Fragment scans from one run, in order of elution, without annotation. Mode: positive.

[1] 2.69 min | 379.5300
118.0286	100
245.0132	91
143.0492	74
217.0337	71
344.0189	44
229.0465	39
226.9968	38
120.0221	38
268.0360	35
326.0207	34
229.0122	33
102.0067	30
116.0160	23
86.0552	23
169.0199	23
84.0048	22
199.0146	22
273.0298	22
230.0479	20
171.0336	18
136.0112	17
342.0186	17
194.0307	17
218.0304	16
138.0215	15
183.0241	15
244.0141	15
129.9897	15

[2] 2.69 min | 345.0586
110.0186	100
251.0315	80
223.0506	61
86.0563	34
229.0458	32
116.0142	29
178.0486	17
117.0200	13
244.0116	13
211.0418	12
183.0626	12
228.0042	10
111.0188	10
138.0012	9
84.0413	9
165.9836	8
179.0555	8
234.0077	8
230.0443	8
331.0370	8
252.0421	7
120.0257	6
214.0367	6
341.0386	6
261.0102	6
224.0525	5
148.0054	5
171.0336	5

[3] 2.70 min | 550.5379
230.0066	100
136.0121	33
155.0088	22
365.0488	18
235.0347	17
217.0329	15
337.0676	14
183.0641	11
231.0087	11
212.9873	10
245.0140	10
263.0164	8
127.0265	7
252.0168	6
132.9984	6
120.0246	5
399.0192	4
360.0241	4
240.0579	4
366.0528	4
137.0138	4
236.0379	3
338.0712	2
156.0102	2
86.0565	2

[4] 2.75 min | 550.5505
230.0117	100
136.0150	25
365.0567	21
235.0405	16
155.0124	15
217.0372	15
337.0755	14
231.0106	13
212.9925	9
263.0220	8
245.0173	8
183.0676	7
120.0267	5
360.0346	5
86.0569	5
127.0301	4
252.0213	4
366.0625	4
137.0174	4
399.0274	4
229.0540	4
116.0196	3
133.0000	3
240.0654	3
236.0430	3
338.0797	2

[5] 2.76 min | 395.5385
229.0562	100
136.0166	96
116.0191	87
120.0260	61
261.0118	54
110.0213	53
217.0395	49
86.0582	46
145.0125	45
233.0284	44
202.9928	43
217.0000	37
245.0246	31
230.0622	26
383.0695	24
218.0419	21
178.0081	21
302.0164	21
155.0092	20
319.8196	19
232.0093	19
127.0264	19
132.0273	18
318.0074	18
228.9980	16
117.0243	15
118.0135	15
183.0079	15

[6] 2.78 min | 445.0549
136.0169	100
235.0437	52
383.0651	52
229.0558	51
217.0404	27
399.0324	25
155.0147	21
245.0233	18
263.0265	15
286.0528	15
120.0289	13
127.0317	12
384.0678	10
236.0452	8
86.0587	8
137.0200	8
230.0605	7
118.9978	7
116.0201	5
400.0360	5
246.0247	5
360.0381	4
337.0823	4
302.0206	4
183.0695	3
371.0544	3
218.0436	3
252.0228	3

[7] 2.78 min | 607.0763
230.0153	100
155.0147	21
136.0170	18
213.0690	15
185.0847	13
231.0168	13
183.0716	12
259.0441	11
217.0405	11
365.0639	10
212.9963	10
86.0591	9
287.0267	9
245.0228	8
120.0291	8
337.0783	7
133.0045	6
594.0695	6
252.0270	6
231.0615	6
376.0626	5
127.0328	5
116.0201	5
399.0335	4
229.0570	4
233.0281	4
473.0774	3
261.0131	3

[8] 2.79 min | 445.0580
136.0176	100
229.0580	65
235.0449	64
383.0678	62
399.0349	36
217.0418	26
245.0251	24
155.0152	19
263.0283	17
286.0566	15
384.0695	13
120.0298	12
127.0328	10
137.0215	9
230.0613	9
236.0469	9
400.0411	8
86.0594	6
118.9977	5
360.0401	5
337.0844	4
246.0276	4
218.0468	3
287.0577	3
91.0164	3
116.0206	3
264.0310	3
252.0287	3

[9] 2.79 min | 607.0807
230.0168	100
136.0181	24
217.0424	18
183.0711	14
287.0302	14
155.0148	13
213.0695	13
259.0468	12
86.0611	12
231.0182	12
120.0298	12
245.0246	12
185.0880	11
212.9968	10
365.0639	8
337.0843	8
594.0743	8
231.0618	8
116.0206	7
229.0565	6
252.0265	5
211.0571	5
133.0053	4
233.0301	4
244.0257	3
366.0709	3
376.0710	3
240.0709	3

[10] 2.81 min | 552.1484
229.0596	100
552.1492	65
211.0568	46
324.0933	32
183.0737	22
230.0182	19
86.0601	14
342.0966	12
439.1087	10
230.0612	9
116.0205	7
136.0195	7
212.0585	4
184.0761	4
421.1099	4
550.5482	3
120.0299	3
365.0748	3
98.0190	3
137.0202	3
217.0419	3
235.0411	3
306.0892	3
245.0130	2
213.0010	2
231.0201	2
245.0372	2
223.0622	2

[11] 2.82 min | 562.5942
344.0423	100
171.0793	69
227.0106	52
199.0633	40
118.0374	36
199.0264	36
120.0313	29
342.0429	26
292.0470	26
245.0268	26
455.0801	25
217.0452	24
326.0378	16
345.0453	14
195.0332	14
229.0251	13
84.0096	13
427.0971	10
405.0481	10
472.1010	9
341.0547	9
126.0032	9
391.0574	8
555.1038	8
247.0288	8
86.0612	8
343.0448	7
172.0817	7

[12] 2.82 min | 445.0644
136.0197	100
235.0489	56
229.0613	56
383.0751	54
399.0417	30
217.0449	25
245.0289	19
155.0180	17
127.0342	16
263.0325	15
286.0605	14
120.0307	12
384.0788	11
137.0206	8
400.0454	7
86.0613	7
116.0229	7
118.9997	7
236.0503	6
218.0480	6
230.0652	5
360.0473	4
91.0191	3
337.0922	3
302.0262	3
254.0496	3
252.0317	3
270.0339	2

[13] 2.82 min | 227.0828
227.0831	100
86.0608	77
199.1026	37
154.0943	19
114.0426	15
182.0762	15
87.0674	5
113.0588	5
126.0432	4
183.0230	4
156.1018	4
112.9882	4
126.0309	4
154.0224	4
115.0059	4
160.0450	4
98.0553	3
153.0535	3
166.9959	3
181.0246	3
180.0313	3
182.0177	3
105.0303	3
200.0983	3
198.0378	2
149.0505	2

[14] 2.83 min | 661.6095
245.0150	100
496.1162	18
86.0614	17
583.0924	14
298.0576	13
246.0186	13
229.0636	13
244.0323	12
199.0270	10
230.0219	9
397.0877	9
197.0498	8
342.0437	8
217.0471	7
584.0967	7
171.0455	7
101.0303	6
84.0105	6
120.0309	6
455.0822	5
227.0122	5
209.0115	5
169.0663	5
183.0759	4
148.0003	4
476.1038	4
195.0374	4
116.0249	4

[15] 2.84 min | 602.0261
217.0468	100
360.0483	92
339.9963	70
116.0231	66
245.0257	61
459.0198	43
120.0319	36
167.0138	35
263.0328	32
229.0642	28
159.9855	28
230.0214	27
136.0212	23
487.0048	21
361.0522	19
86.0618	18
246.0390	17
218.0521	16
273.0257	16
155.0198	14
342.0419	13
602.0192	13
340.9998	13
583.0944	12
329.0493	12
144.0439	11
599.1014	11
460.0289	11

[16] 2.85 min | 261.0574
120.0331	100
261.0573	88
86.0626	25
233.0721	22
216.0530	11
121.0360	9
188.0709	8
114.0459	5
234.0780	5
170.0390	4
217.0578	4
105.0271	3
91.0189	3
132.0282	2
112.9893	2
87.0645	2

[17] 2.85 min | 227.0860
227.0852	100
86.0625	56
182.0817	16
199.1008	12
114.0447	12
154.0915	6
98.0538	5
200.1135	4
155.0036	4
181.0215	4
81.0460	3
87.0686	3
122.0494	3
179.9213	3
182.0504	3
183.0193	3
123.0233	3
95.0477	2
171.0465	2
183.0789	1
181.2243	1

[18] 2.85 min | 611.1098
173.9977	100
245.0187	99
344.0472	63
199.0659	57
287.0383	53
217.0486	32
583.0969	32
171.0823	31
169.0673	29
120.0332	29
197.0508	28
259.0545	25
342.0464	25
296.0814	21
86.0625	21
227.0149	20
455.0893	20
395.1125	15
195.0362	15
298.0945	15
199.0312	12
84.0115	12
246.0205	11
126.0044	11
118.0384	11
174.9999	11
427.1047	10
584.1005	10

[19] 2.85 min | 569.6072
245.0182	100
120.0336	44
358.0591	36
229.0635	35
217.0482	29
86.0634	23
171.0819	22
213.0729	20
101.0300	20
230.0248	19
185.0921	18
195.0357	18
211.0595	17
227.0149	17
199.0288	16
455.0864	16
359.0630	15
244.0333	15
266.0440	14
116.0239	14
246.0267	14
342.0425	13
360.0520	13
132.0474	13
199.0656	12
126.0055	12
215.0532	11
474.5603	11

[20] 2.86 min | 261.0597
120.0340	100
261.0598	73
86.0618	40
188.0701	29
233.0775	21
216.0523	10
121.0376	7
107.0090	5
105.0283	5
114.0449	5
85.0055	4
112.9940	4
234.0813	4
189.0723	4
91.0201	3
113.9985	3
159.0401	3
110.0585	3
142.0172	3
141.0545	2
119.0336	2
126.0582	2
147.9919	2
112.9609	2

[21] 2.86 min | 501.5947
229.0662	100
383.0826	61
185.0926	52
136.0230	52
213.0766	41
86.0624	35
245.0342	22
217.0483	22
286.0663	21
399.0506	19
155.0217	18
230.0704	16
120.0341	14
384.0859	9
183.0778	9
127.0370	8
376.0809	8
408.0355	7
261.0222	7
186.0958	6
233.0395	6
400.0527	6
359.0689	5
218.0526	5
214.0777	5
473.0979	5
116.0242	5
137.0265	5

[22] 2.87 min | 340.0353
212.0357	100
116.0255	82
340.0369	80
234.0333	56
325.0762	31
185.0347	27
86.0633	21
213.0384	16
195.0143	13
167.0112	13
222.9996	10
107.0069	10
167.9908	10
235.0395	9
143.0183	9
168.0115	8
156.0204	7
120.0089	6
183.0801	6
158.0357	6
155.0203	5
183.0194	5
280.0729	5
326.0739	5
233.0244	5
218.0109	5
210.0454	4
207.0367	4

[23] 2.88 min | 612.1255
287.0423	100
174.0008	85
259.0576	38
344.0516	33
199.0688	30
245.0227	27
171.0835	16
583.1066	16
288.0448	15
230.0281	11
227.0175	11
120.0351	10
298.1001	10
217.0518	8
175.0014	8
455.0907	7
86.0637	7
345.0546	6
199.0329	6
342.0532	6
229.0679	5
197.0546	5
584.1066	5
260.0603	5
200.0715	5
118.0418	5
395.1167	4
195.0381	4

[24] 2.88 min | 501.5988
229.0685	100
86.0639	56
383.0836	55
185.0941	52
136.0237	43
213.0777	39
217.0523	30
155.0215	26
399.0524	17
245.0362	17
384.0876	16
286.0692	15
120.0344	13
127.0387	12
408.0381	11
230.0723	8
116.0268	8
376.0771	6
400.0545	6
380.0499	6
183.0787	6
261.0220	6
233.0407	6
119.0044	5
388.0404	5
473.1009	5
156.0195	4
84.0111	4

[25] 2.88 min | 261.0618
120.0365	100
261.0649	61
188.0734	41
148.0200	25
206.0158	23
86.0605	21
234.0807	17
121.0555	16
233.0756	15
84.0161	13
114.0450	13
105.0363	13
150.0510	13
167.9903	13
103.0114	12
226.0541	12
189.0451	12
153.9733	12
206.0395	11
90.8950	10
178.0286	10
124.0371	10
192.9775	10
204.0352	10
216.0512	10
116.0127	9
129.0231	8
170.0370	8

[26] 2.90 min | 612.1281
174.0018	100
287.0441	89
245.0229	42
259.0584	41
344.0549	34
199.0687	29
230.0298	25
120.0349	25
229.0712	23
217.0539	23
86.0638	18
288.0463	14
583.1135	12
183.0815	12
175.0030	12
227.0188	11
171.0860	11
116.0274	10
342.0563	10
197.0553	10
84.0133	9
298.1024	9
229.0263	9
169.0693	8
260.0623	8
211.0689	8
246.0272	8
244.0368	8

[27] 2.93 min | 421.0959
207.0394	100
151.0683	65
215.0625	60
179.0558	12
152.0710	9
208.0400	8
216.0641	6
124.0667	2
215.0229	2
95.0267	2

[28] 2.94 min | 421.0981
207.0411	100
151.0698	78
215.0628	66
179.0556	14
208.0426	9
152.0718	8
136.0515	4
216.0687	4
95.0249	3
116.0282	3
130.0166	3
169.0722	3

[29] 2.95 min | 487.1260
215.0659	100
188.0786	58
273.0676	57
374.0800	48
487.1264	47
132.0342	43
245.0807	29
229.0579	13
189.0863	10
375.0815	10
105.0331	9
216.0669	9
130.0202	7
272.0663	7
274.0697	7
120.0394	6
117.0152	6
133.0379	5
146.0461	5
217.0943	4
106.0405	4
129.0254	4
246.0830	4
86.0646	4
441.1337	4
469.1278	3
115.0164	3
116.0337	3

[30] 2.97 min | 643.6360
344.0667	100
583.1310	50
120.0407	25
227.0279	24
199.0419	22
342.0663	22
584.1340	21
86.0671	21
217.0588	17
455.1161	16
345.0701	16
245.0418	15
241.0734	13
229.0407	12
198.0475	10
427.1275	9
234.0543	9
84.0149	8
114.0526	8
216.0530	8
195.0491	7
456.1115	7
326.0659	6
555.1494	6
641.1108	6
348.0920	6
408.0941	6
229.0786	5

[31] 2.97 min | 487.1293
215.0683	100
132.0374	85
188.0793	79
374.0804	50
273.0684	49
487.1256	39
216.0696	27
375.0847	20
120.0418	19
130.0256	16
245.0775	16
116.0318	15
189.0832	14
229.0614	13
133.0375	12
274.0667	11
105.0323	10
136.0283	8
117.0162	7
370.0880	7
217.0336	7
195.0137	6
199.0793	6
371.0934	6
485.1644	6
119.0364	6
129.0271	6
121.0433	6

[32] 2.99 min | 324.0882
324.0887	100
207.0450	22
179.0607	21
137.0255	9
151.0738	9
150.0305	5
151.0394	4
208.0481	3
178.0131	3
164.0369	2
167.0627	2
120.0401	2
122.0591	2
180.0607	2
109.0413	1
136.0547	1
121.0358	1
181.0747	1
278.1001	1
138.0336	1
149.0211	1
240.0554	1
86.0695	1
225.0461	1
83.0359	1
168.0661	1
152.0430	1
295.0606	1

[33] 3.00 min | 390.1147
188.0824	100
277.0653	86
132.0380	47
390.1168	44
245.0863	34
273.0706	34
120.0411	26
278.0697	13
130.0223	10
189.0866	9
118.0261	8
159.0484	6
246.0901	5
119.0326	4
121.0416	4
105.0335	4
131.0250	4
117.0230	4
133.0393	4
274.0776	4
244.0574	4
105.0244	3
104.0147	3
168.0176	3
217.0993	3
347.0341	3
128.0092	3
136.0312	3

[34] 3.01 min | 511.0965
255.0326	100
227.0464	51
283.0193	42
130.0234	27
229.0828	18
256.0359	15
284.0209	8
228.0493	7
380.0429	6
131.0271	2

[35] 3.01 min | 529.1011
255.0331	100
227.0467	79
283.0190	57
130.0237	46
229.0821	20
256.0348	15
228.0486	12
380.0421	12
284.0203	8
131.0276	4
158.0082	3
381.0445	3

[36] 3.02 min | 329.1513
329.1512	100
116.0316	14
175.0619	12
158.0430	11
112.0505	8
270.1199	7
120.0412	7
86.0725	4
159.0398	4
196.0347	3
169.0174	3
313.1374	3
133.0085	3
139.0431	3
186.0887	3
81.0445	3
108.0111	3
130.0558	3
292.0227	3
219.0698	3
156.0396	3
214.0044	3
231.0273	3
291.0699	3
169.0537	2
115.0401	2
168.0434	2
183.0578	2

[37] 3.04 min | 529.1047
255.0343	100
227.0488	66
283.0210	44
229.0850	37
130.0245	36
256.0376	22
228.0506	14
380.0469	12
284.0247	11
86.0677	8
131.0285	6
116.0332	5
158.0128	5
502.1496	4
136.0331	4
273.0437	4
230.0876	3
282.9750	3
120.0454	3
199.0592	3
486.1616	3
209.0428	3
183.0926	3
279.0489	3
211.0812	2
427.1491	2
245.0379	2
527.1647	2

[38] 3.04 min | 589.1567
326.1097	100
236.0679	40
184.0201	35
229.0834	34
264.0554	25
151.0021	24
219.0456	20
347.0345	17
245.0422	13
319.0448	12
86.0701	12
327.1115	10
163.0006	9
116.0348	8
230.0441	8
197.1026	6
265.0561	6
237.0553	5
185.0244	5
348.0330	5
183.0951	5
148.0691	5
244.0549	5
151.9867	5
215.0738	4
177.0102	4
320.0490	4
136.0347	4

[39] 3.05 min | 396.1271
212.0559	100
229.0859	67
353.0930	40
185.0508	31
213.0562	22
325.1039	15
154.0419	14
195.0316	12
280.0928	11
183.0339	10
98.0672	10
354.0945	10
326.1082	10
183.0914	8
223.0198	8
223.0786	8
167.0285	8
355.0946	7
230.0880	6
394.1165	5
233.0590	5
248.0368	5
157.0391	5
158.0497	5
121.0260	5
224.0341	5
196.0342	5
307.0349	5

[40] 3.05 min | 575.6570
344.0795	100
197.1072	46
227.0375	42
245.0513	33
229.0884	31
120.0445	29
342.0794	29
455.1321	27
101.0420	25
217.0722	24
225.0945	22
98.0677	22
345.0789	20
116.0339	17
84.0187	17
456.1412	15
86.0699	14
229.0447	13
195.0536	13
199.0464	12
223.0878	12
215.0799	11
118.0459	11
355.0647	10
211.0782	9
200.0070	9
233.0980	9
289.0727	9

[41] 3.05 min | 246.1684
246.1687	100
200.0477	13
156.0372	10
106.0514	7
158.0509	5
148.0425	5
217.0722	5
88.0453	4
182.0382	4
185.0583	4
151.0374	4
200.9951	4
103.0225	3
153.9976	3
199.0845	3
228.1665	3
172.0700	3
157.0534	3
143.0291	3
202.1607	3
154.0271	3
206.0481	3
129.0342	3
169.0411	3
120.0487	2
155.0144	2
167.0238	2
228.0317	2

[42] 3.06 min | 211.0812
211.0806	100
154.0276	19
136.0517	18
86.0709	17
98.0306	15
155.1052	14
109.0511	11
114.0589	10
123.0500	10
124.0580	9
159.9746	8
156.1081	8
160.0556	7
124.0122	6
139.0829	6
183.0937	6
154.0578	5

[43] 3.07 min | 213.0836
213.0841	100
87.0716	8
86.0737	6
84.9325	5
211.0798	5
161.9595	4
195.0799	4
138.0708	4
168.0842	4
144.0414	3
166.0831	3
116.0224	3
168.0095	3
128.0318	3
155.0510	3
184.1013	2
185.0221	2
187.0664	2

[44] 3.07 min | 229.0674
148.0336	100
108.0119	86
229.0688	58
93.9996	27
182.0384	19
181.0448	17
143.0177	12
106.0339	10
109.0165	10
211.0639	10
175.0401	9
91.0275	9
142.0246	9
149.0172	9
111.0447	8
215.0223	8
81.0267	7
138.0504	7
128.0698	7
135.0156	7
153.0239	7
182.9154	6
224.0327	6
211.0444	5

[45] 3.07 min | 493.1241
194.0610	100
279.0531	67
223.0804	56
376.0786	23
348.0898	17
447.1345	14
195.0640	13
229.0893	12
251.0672	11
269.0716	9
493.1244	9
224.0839	8
280.0530	8
215.0760	7
154.0756	6
377.0849	6
124.0401	6
138.0140	5
116.0350	5
136.0362	4
194.0208	4
349.0973	3
216.0843	3
166.0705	3
127.0511	3
165.0520	3
120.0443	2
252.0654	2

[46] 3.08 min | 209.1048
209.1055	100
153.0573	33
191.1004	14
134.0470	11
135.0530	9
123.0554	9
179.1050	7
122.0436	5
133.0414	5
94.0378	4
192.1012	3
180.1071	3
108.0516	2
154.0258	2
107.0555	2
121.0370	2
117.0529	2
125.9510	2
185.0314	2
80.0275	2
152.0505	2
125.0731	2
84.0570	2
148.0280	2
110.0628	1
115.0783	1
116.0793	1
183.1039	1

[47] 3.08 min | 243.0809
243.0801	100
152.0525	21
225.0749	21
210.0531	10
133.0350	9
94.0399	9
195.0426	9
209.0554	8
97.0489	8
127.0133	7
190.0546	7
181.0458	6
128.0288	6
226.1567	6
128.0618	5
123.0568	5
144.0426	5
182.0344	5
200.0135	5
134.0471	5
141.0210	5
156.0375	5
170.0501	4
213.0659	4
172.0708	4
234.1313	4
154.0224	4
177.9320	4

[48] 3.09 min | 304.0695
230.0176	100
286.0652	33
304.0698	30
234.0815	22
188.0927	19
171.0180	17
258.0735	12
231.0171	11
287.0727	9
156.0349	9
144.0456	7
186.0397	7
132.0411	7
192.0484	5
276.0886	5
173.0101	5
158.0070	5
243.0188	5
120.0448	4
172.0338	4
188.0525	4
128.0233	4
229.9598	4
162.0411	4
105.0379	4
158.0712	4
177.0188	4
240.0770	4

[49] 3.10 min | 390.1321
188.0911	100
277.0788	96
390.1308	52
273.0842	40
132.0434	38
245.0976	29
120.0472	23
278.0808	12
130.0283	9
189.0929	9
246.0990	5
274.0863	5
231.0840	5
105.0410	5
133.0441	4
159.0603	4
86.0707	4
144.0400	4
117.0375	4
143.0466	4
217.1076	3
118.0300	3
129.0324	3
121.0501	3
131.0394	2
146.0542	2
279.0820	2

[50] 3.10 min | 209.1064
209.1083	100
115.0803	69
153.0603	63
191.1005	28
121.0409	26
179.1052	20
154.0628	18
183.1013	15
114.9700	14
86.0711	12
135.0574	10
138.0864	10
116.0763	9
98.0334	9
166.1013	8
123.0546	8
162.0478	8
192.1288	8
190.0202	7
155.0300	7
162.0118	7
117.0538	6
180.8636	4

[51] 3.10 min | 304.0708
230.0166	100
286.0662	86
188.0891	22
174.0503	21
304.0704	21
186.0376	20
258.0843	20
259.0996	17
240.0709	16
113.0292	15
257.0005	15
171.0244	14
192.0394	13
293.0358	12
214.0393	10
216.0518	10
123.0710	10
182.0462	10
136.9668	9
233.0493	9
260.0531	9
163.0422	9
274.0341	9
289.0237	9
145.0470	9
157.0493	9
233.0219	9
234.0854	8

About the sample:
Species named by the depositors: Escherichia coli
Instrument: maXis 4G
Study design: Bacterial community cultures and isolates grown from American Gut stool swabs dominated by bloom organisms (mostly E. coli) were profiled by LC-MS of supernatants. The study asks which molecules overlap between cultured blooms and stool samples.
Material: culture supernatant
Extract: solid-phase extraction, methanol eluate
Medium: tryptic soy broth
Title: AMG Bloom Attack
Repository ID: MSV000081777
